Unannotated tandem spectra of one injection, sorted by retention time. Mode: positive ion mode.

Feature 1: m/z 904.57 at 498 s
505.219:218 547.233:683 548.236:405 561.248:492 562.251:999 563.257:869 564.266:574 565.269:438 575.251:232 581.235:343 582.239:238 607.253:225 624.288:298 625.285:331

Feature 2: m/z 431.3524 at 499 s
57.071:406 69.071:189 71.086:338 81.070:138 83.086:139 85.102:183 95.086:185 151.075:330 165.054:137 165.091:185 167.070:999 193.086:129 207.101:136 311.294:182

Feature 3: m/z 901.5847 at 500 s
486.242:83 491.244:87 517.259:101 531.239:79 560.242:354 561.250:999 562.254:203 563.266:505 564.269:117 573.250:244 577.281:189 591.261:103 622.279:150 623.287:319

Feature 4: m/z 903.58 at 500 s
517.260:139 518.264:120 547.233:261 560.241:158 561.248:781 562.253:999 563.262:537 564.268:488 565.268:157 574.253:213 578.285:186 581.237:154 623.284:236 624.289:269

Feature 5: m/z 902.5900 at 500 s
517.260:146 560.243:355 561.250:999 562.254:488 563.266:524 564.270:288 573.250:217 574.254:153 577.282:182 578.287:124 591.261:95 622.281:106 623.286:328 624.291:170

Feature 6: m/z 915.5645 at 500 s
476.219:38 521.260:50 531.240:39 548.243:102 549.251:999 550.254:175 576.237:33 577.245:148 581.278:35 593.276:51 608.264:124 609.271:378 610.276:68 637.266:36

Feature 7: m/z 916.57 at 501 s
476.219:60 521.259:43 531.239:36 533.259:40 548.242:77 549.250:999 550.253:506 551.255:56 577.245:159 578.249:101 593.276:43 608.264:120 609.271:386 610.274:199

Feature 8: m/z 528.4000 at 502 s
63.917:21 81.071:7 89.060:9 97.102:8 125.097:9 243.120:21 528.396:999

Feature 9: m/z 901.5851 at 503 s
486.242:93 491.245:86 517.260:112 531.239:81 560.242:370 561.249:999 562.253:197 563.266:514 564.269:116 573.250:231 577.281:176 591.261:116 622.279:161 623.286:332

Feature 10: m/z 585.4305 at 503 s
81.070:418 95.086:576 107.086:617 109.101:405 119.086:394 121.101:433 123.117:471 133.101:602 145.101:454 147.117:934 157.101:402 203.179:538 265.195:999 341.248:501

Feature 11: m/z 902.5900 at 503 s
517.260:138 547.232:110 560.242:316 561.250:999 562.253:480 563.266:526 564.270:253 573.250:210 574.253:133 577.282:162 578.286:122 622.279:111 623.286:293 624.290:155

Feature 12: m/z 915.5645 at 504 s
476.219:37 521.262:54 531.240:41 535.232:34 548.243:103 549.250:999 550.254:207 577.245:176 578.250:38 593.278:39 608.263:132 609.271:406 610.274:102 637.265:41

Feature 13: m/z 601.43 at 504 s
81.070:102 95.086:140 97.065:146 107.086:141 109.102:154 119.086:101 121.101:137 133.101:141 135.117:111 145.101:101 147.117:96 159.117:119 213.164:104 601.425:999

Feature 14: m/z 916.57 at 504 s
476.218:46 521.264:49 531.239:39 548.243:89 549.250:999 550.253:533 551.256:56 577.244:160 578.248:97 608.262:111 609.270:402 610.275:207 637.262:39 639.245:72

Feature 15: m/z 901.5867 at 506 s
491.247:74 516.253:82 517.262:123 560.242:344 561.250:999 562.254:227 563.266:529 564.270:108 573.251:256 577.282:189 591.262:115 622.279:149 623.286:354 624.291:73

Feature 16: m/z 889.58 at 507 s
475.214:297 476.218:542 477.224:288 531.241:304 532.245:516 533.249:199 549.252:196 550.255:351 591.263:188 592.266:384 593.269:147 609.272:543 610.276:999 611.279:402

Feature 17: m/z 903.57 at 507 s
505.222:254 521.212:239 547.236:999 548.240:257 561.251:566 562.255:646 563.265:362 564.274:336 565.248:373 581.240:583 607.256:274 623.287:224 624.291:225 625.267:252

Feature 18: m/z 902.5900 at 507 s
517.260:154 547.236:364 560.244:298 561.251:999 562.255:519 563.268:503 564.272:268 573.253:225 574.256:145 577.283:150 578.287:134 581.240:203 623.288:304 624.292:196

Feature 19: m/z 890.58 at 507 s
475.215:174 476.218:491 477.222:469 478.227:187 532.245:466 533.248:470 550.255:359 551.258:312 592.266:318 593.268:352 609.272:238 610.276:860 611.279:999 612.282:247

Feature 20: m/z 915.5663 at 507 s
476.220:48 521.263:44 531.241:44 535.235:46 548.243:109 549.251:999 550.254:194 577.246:243 578.250:44 608.264:143 609.272:451 610.276:76 637.268:55 639.248:51

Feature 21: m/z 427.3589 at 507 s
57.071:493 69.071:641 81.071:756 83.086:524 95.086:999 107.086:534 109.102:604 121.102:432 123.117:436 145.102:487 147.117:583 159.117:464 161.133:442 381.352:622

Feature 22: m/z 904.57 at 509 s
505.224:359 521.222:230 522.221:203 534.227:226 547.236:999 548.240:573 563.262:214 565.247:381 566.251:235 581.239:489 582.242:356 607.257:361 608.260:218 625.268:269

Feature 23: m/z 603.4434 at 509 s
95.086:378 97.065:549 107.086:375 119.086:405 121.101:379 133.101:999 145.101:541 147.117:888 159.117:621 171.117:347 173.133:374 199.148:450 213.164:443 215.179:769

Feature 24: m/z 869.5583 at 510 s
69.071:32 81.071:31 95.086:35 459.218:125 460.224:79 461.232:41 519.239:49 532.246:35 533.256:999 534.258:205 591.260:38 592.269:296 593.276:978 594.279:213

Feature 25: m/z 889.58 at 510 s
475.213:274 476.217:539 477.222:264 531.240:277 532.243:519 533.247:193 549.250:187 550.254:345 551.257:125 591.261:155 592.264:330 609.271:477 610.274:999 611.277:385

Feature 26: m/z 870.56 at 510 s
81.070:37 459.219:129 460.223:113 461.231:69 492.250:37 519.239:48 520.241:37 533.255:972 534.258:521 535.262:66 592.269:275 593.276:999 594.280:599 595.281:71

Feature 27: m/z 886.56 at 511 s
475.213:560 476.220:160 503.244:15 519.237:21 531.240:511 532.246:26 533.255:19 535.233:14 547.233:22 549.250:353 563.265:14 591.260:338 608.263:76 609.271:999

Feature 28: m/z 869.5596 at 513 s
69.071:22 459.218:119 460.224:73 461.232:34 492.252:36 519.239:54 520.245:25 532.247:27 533.255:999 534.258:210 577.244:22 592.268:314 593.276:994 594.279:211

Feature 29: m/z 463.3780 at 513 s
57.071:505 69.071:286 71.086:393 81.070:233 83.086:221 85.102:208 95.086:203 97.102:177 109.101:179 111.117:134 125.060:145 127.076:454 139.075:999 177.091:169

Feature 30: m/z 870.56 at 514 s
459.218:136 460.224:104 461.231:62 492.252:34 519.238:48 520.242:36 532.247:29 533.255:999 534.258:537 535.261:66 592.269:269 593.276:983 594.280:548 595.283:72

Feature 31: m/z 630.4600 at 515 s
67.055:10 69.071:9 79.055:6 81.070:16 89.060:6 93.070:9 95.086:14 105.070:6 107.086:9 109.101:9 121.101:7 133.101:7 135.117:5 630.458:999

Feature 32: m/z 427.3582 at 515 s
55.055:251 57.071:127 69.071:371 71.086:94 81.070:167 83.086:999 95.086:89 97.102:116 107.086:60 109.102:63 133.101:43 189.091:58 409.347:62 427.357:111

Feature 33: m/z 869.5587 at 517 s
69.071:29 459.218:108 460.224:66 461.234:33 492.251:33 519.238:42 520.245:24 532.246:31 533.256:999 534.259:199 577.246:20 592.269:299 593.277:952 594.280:219

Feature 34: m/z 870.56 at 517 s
69.071:37 459.218:111 460.223:118 461.230:59 492.250:33 519.238:47 520.244:30 533.255:952 534.258:509 535.261:62 592.268:257 593.275:999 594.279:557 595.283:64

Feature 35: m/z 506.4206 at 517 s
57.071:718 69.070:623 71.086:579 81.070:954 83.086:492 85.102:357 95.086:861 97.102:445 109.102:470 121.101:403 137.060:430 173.096:522 187.112:681 311.294:999

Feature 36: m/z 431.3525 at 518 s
57.071:342 69.070:195 71.086:315 81.070:129 83.086:177 85.102:158 97.101:109 151.075:351 165.055:148 165.091:304 167.070:999 193.086:134 207.102:135 311.295:250

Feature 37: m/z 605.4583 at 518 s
95.086:359 97.065:621 107.086:379 121.102:294 133.101:999 145.101:379 147.117:828 157.101:287 159.117:494 171.117:298 173.133:403 197.133:307 199.148:452 215.180:388

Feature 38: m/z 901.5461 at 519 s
499.214:222 501.231:170 517.224:68 527.209:156 529.224:199 530.230:42 545.219:999 546.222:211 555.204:71 561.254:42 573.213:344 574.216:82 605.240:78 623.252:55

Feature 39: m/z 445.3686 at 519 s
57.071:854 69.071:928 71.086:722 81.070:459 83.086:619 85.102:331 95.086:518 97.102:370 109.102:353 137.060:999 139.076:462 151.075:561 165.091:884 417.373:344

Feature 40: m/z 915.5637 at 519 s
475.213:191 476.219:143 535.233:171 549.250:776 550.253:183 559.235:288 577.244:999 578.247:250 587.229:155 608.263:356 609.270:799 610.275:181 637.265:473 638.269:138

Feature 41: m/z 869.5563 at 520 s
69.070:28 81.070:33 95.086:30 459.219:128 460.225:78 461.231:39 492.250:40 519.241:52 532.248:32 533.256:999 534.259:204 592.269:308 593.277:989 594.280:216

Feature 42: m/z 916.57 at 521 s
475.213:217 476.219:215 535.234:178 548.243:121 549.251:830 550.255:408 559.236:119 577.244:999 578.247:581 608.265:333 609.271:833 610.275:490 637.267:405 638.270:260

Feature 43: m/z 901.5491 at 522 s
499.214:213 500.214:39 501.231:171 517.226:63 527.209:149 529.225:202 530.229:43 545.220:999 546.223:204 555.204:63 573.215:340 574.218:80 605.241:74 623.249:37

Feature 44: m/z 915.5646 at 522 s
475.212:190 476.218:124 535.232:162 548.241:115 549.250:807 550.253:159 577.242:999 578.245:262 591.259:96 608.263:308 609.270:811 610.274:152 637.266:439 638.268:109

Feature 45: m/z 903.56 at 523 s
499.213:142 500.217:227 501.230:161 502.233:181 518.229:101 528.211:157 529.221:159 530.226:214 545.218:558 546.221:999 547.227:423 573.213:176 574.216:348 575.219:144

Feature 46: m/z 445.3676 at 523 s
57.071:572 69.070:804 71.086:391 81.070:477 83.086:684 95.086:508 97.101:450 107.086:260 109.101:259 111.117:245 121.101:226 139.075:999 165.055:251 165.091:402

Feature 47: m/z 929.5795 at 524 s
527.244:116 545.259:70 547.229:64 557.254:202 573.250:466 574.252:125 591.260:999 592.264:245 601.244:267 602.250:72 607.255:64 633.270:162 651.281:313 652.282:66

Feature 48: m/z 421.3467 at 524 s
81.070:166 89.060:310 95.086:260 107.086:175 109.101:184 119.086:156 121.101:274 133.101:158 159.117:177 161.132:131 173.132:625 175.148:374 199.148:148 217.159:999

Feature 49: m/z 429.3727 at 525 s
57.071:583 69.071:569 71.086:457 81.070:966 83.086:393 85.102:360 95.086:924 109.101:500 159.117:339 163.112:359 165.091:999 175.112:586 411.362:501 429.373:822

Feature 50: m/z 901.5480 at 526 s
499.214:229 500.215:45 501.231:169 517.225:64 527.210:153 529.225:205 530.230:39 545.220:999 546.223:213 555.204:66 573.215:361 574.218:87 605.241:81 623.252:54

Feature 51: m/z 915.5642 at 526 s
475.214:95 476.221:86 535.234:98 548.243:103 549.252:999 550.255:220 577.243:515 578.248:125 591.263:77 608.264:185 609.272:500 610.276:111 637.276:240 638.274:59

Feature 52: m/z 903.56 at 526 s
499.215:145 500.219:215 501.231:162 502.237:177 523.234:98 528.213:171 529.224:160 530.229:232 545.221:552 546.224:999 547.229:409 573.216:177 574.219:329 575.222:145

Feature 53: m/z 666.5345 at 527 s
67.055:723 69.071:442 79.055:241 81.071:999 83.087:376 93.071:605 95.087:774 107.087:452 109.102:629 119.087:284 121.103:398 123.118:272 135.118:297 149.134:243

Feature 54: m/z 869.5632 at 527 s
81.071:52 95.087:48 459.222:121 460.229:59 492.256:36 519.244:56 531.242:34 532.247:33 533.260:999 534.263:219 591.269:52 592.273:300 593.281:941 594.284:206

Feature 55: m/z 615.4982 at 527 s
67.055:618 69.070:611 81.070:947 83.086:461 89.060:701 93.070:524 95.086:999 107.086:466 109.101:609 119.086:547 121.101:558 133.101:394 135.117:390 145.101:431

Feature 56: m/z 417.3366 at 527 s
57.071:238 69.070:114 71.086:225 83.086:98 85.102:110 97.101:70 137.060:218 150.067:114 151.075:280 153.054:999 175.075:70 179.070:129 191.106:94 193.086:182

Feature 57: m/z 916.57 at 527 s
475.216:56 476.222:70 548.247:97 549.254:999 550.257:527 551.261:75 577.245:265 578.249:144 591.264:57 608.267:137 609.274:377 610.278:167 637.277:107 638.276:64

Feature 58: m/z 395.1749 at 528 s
57.071:66 69.071:39 81.071:62 89.061:52 95.086:48 98.098:999 109.102:37 133.102:47 145.102:46 147.118:44 159.118:56 182.155:131 311.119:503 312.122:52

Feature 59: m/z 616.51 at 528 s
55.055:353 67.055:622 69.071:593 81.071:999 83.087:442 93.071:473 95.087:924 107.087:433 109.102:549 119.087:444 121.102:541 133.102:385 135.118:378 145.102:396

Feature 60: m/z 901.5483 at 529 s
499.215:220 501.232:163 517.223:72 527.210:155 529.225:213 530.229:45 545.220:999 546.223:225 555.205:68 561.253:44 573.215:358 574.217:85 605.241:92 623.252:112

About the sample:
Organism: Euphorbiaceae
Instrument: Q-Exactive Plus
Preparation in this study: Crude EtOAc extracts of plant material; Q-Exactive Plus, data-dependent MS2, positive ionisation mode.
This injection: material: plant crude extract; setting: New Caledonia; extract: ethyl acetate; method: Q-Exactive Plus, ddMS2, positive mode
Data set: New Caledonian Euphorbiaceae part1
Keywords: euphorbiaceae, new-caledonia
